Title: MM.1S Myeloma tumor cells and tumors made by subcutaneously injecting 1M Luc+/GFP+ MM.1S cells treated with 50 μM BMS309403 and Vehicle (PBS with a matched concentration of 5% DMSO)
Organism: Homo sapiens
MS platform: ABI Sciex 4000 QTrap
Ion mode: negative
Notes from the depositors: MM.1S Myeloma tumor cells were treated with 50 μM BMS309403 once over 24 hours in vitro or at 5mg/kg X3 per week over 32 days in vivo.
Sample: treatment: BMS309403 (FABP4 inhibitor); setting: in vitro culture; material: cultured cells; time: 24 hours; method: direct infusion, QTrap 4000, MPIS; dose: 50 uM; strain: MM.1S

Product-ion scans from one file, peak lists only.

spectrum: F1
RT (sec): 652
mz | intensity
782.0000 | 999
786.4000 | 999
$$$$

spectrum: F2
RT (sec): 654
mz | intensity
578.7000 | 999
638.8000 | 999
832.8000 | 999
$$$$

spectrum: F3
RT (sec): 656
mz | intensity
537.8000 | 999
632.6000 | 999
659.6000 | 999
699.6000 | 999
701.8000 | 999
880.4000 | 999
886.8000 | 999
$$$$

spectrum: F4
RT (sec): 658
mz | intensity
715.4000 | 999
745.6000 | 999
793.0000 | 999
807.0000 | 999
816.7000 | 999
635.8000 | 666
699.8000 | 666
700.0000 | 666
725.0000 | 666
740.7333 | 666
741.8000 | 666
767.8000 | 666
792.6000 | 666
794.6000 | 666
802.6000 | 666
821.2000 | 666
523.0000 | 333
536.4000 | 333
$$$$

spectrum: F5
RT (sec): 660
mz | intensity
844.7333 | 999
742.7411 | 856
744.7222 | 785
821.0000 | 571
820.7167 | 500
845.2833 | 500
845.7273 | 500
744.3091 | 428
746.0000 | 428
844.2000 | 428
846.2000 | 428
820.4000 | 357
821.3428 | 357
846.0000 | 357
743.0000 | 285
745.0000 | 285
794.7143 | 285
819.0000 | 285
$$$$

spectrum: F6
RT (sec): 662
mz | intensity
505.2000 | 999
$$$$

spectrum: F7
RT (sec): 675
mz | intensity
840.6000 | 999
866.4000 | 999
820.6000 | 500
899.2000 | 500
$$$$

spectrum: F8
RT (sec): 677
mz | intensity
448.8000 | 999
$$$$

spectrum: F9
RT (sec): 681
mz | intensity
587.6000 | 999
634.0000 | 999
638.0000 | 999
$$$$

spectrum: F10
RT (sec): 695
mz | intensity
708.4000 | 999
753.0000 | 999
$$$$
